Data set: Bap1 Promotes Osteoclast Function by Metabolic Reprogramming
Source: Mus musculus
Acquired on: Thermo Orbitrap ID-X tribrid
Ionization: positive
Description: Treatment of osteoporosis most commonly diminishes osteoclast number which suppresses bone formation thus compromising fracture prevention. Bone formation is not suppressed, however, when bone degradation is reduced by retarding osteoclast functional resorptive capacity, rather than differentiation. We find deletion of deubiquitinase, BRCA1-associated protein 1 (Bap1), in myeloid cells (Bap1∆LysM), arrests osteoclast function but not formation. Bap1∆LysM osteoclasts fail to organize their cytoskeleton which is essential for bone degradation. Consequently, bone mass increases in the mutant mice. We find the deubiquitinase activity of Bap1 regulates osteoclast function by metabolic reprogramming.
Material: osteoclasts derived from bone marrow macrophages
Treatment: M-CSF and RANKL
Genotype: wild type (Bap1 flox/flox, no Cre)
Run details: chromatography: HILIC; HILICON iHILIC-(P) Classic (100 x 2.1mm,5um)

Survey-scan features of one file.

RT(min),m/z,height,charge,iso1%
5.95,184.073,1.3e5,-,-
5.95,132.532,3.8e4,-,-
5.95,81.045,3.5e4,-,-
5.97,361.088,1.8e5,-,-
5.97,264.145,1.2e5,-,-
5.97,283.110,1.0e5,-,-
5.97,635.101,7.4e4,-,-
5.97,262.103,7.1e4,-,-
5.97,92.017,6.7e4,-,-
5.97,132.030,5.9e4,-,-
5.97,132.094,4.8e4,-,-
5.97,132.056,4.7e4,-,-
6.00,83.060,8.5e4,-,-
6.00,333.213,8.1e4,-,-
6.00,527.283,5.3e4,-,-
6.03,150.112,2.0e5,-,-
6.03,487.299,1.6e5,1,22
6.03,88.112,1.3e5,-,-
6.03,90.091,1.2e5,-,-
6.03,132.089,9.5e4,-,-
6.03,718.712,9.1e4,-,-
6.03,560.340,7.8e4,-,-
6.03,282.120,7.0e4,-,-
6.06,310.176,7.6e4,-,-
6.06,336.087,5.3e4,-,-
6.06,244.153,5.1e4,-,-
6.06,485.283,4.5e4,-,-
6.06,438.234,3.7e4,-,-
6.09,285.672,1.3e5,2,40
6.09,206.127,1.2e5,-,-
6.09,249.108,1.1e5,-,-
6.09,632.337,8.6e4,-,-
6.09,414.271,7.4e4,-,-
6.09,411.224,6.9e4,-,-
6.09,543.301,6.6e4,2,67
6.09,487.288,6.4e4,-,-
6.09,901.005,3.4e4,-,-
6.09,243.145,3.0e4,-,-
6.09,166.097,2.1e4,-,-
6.09,445.249,2.0e4,-,-
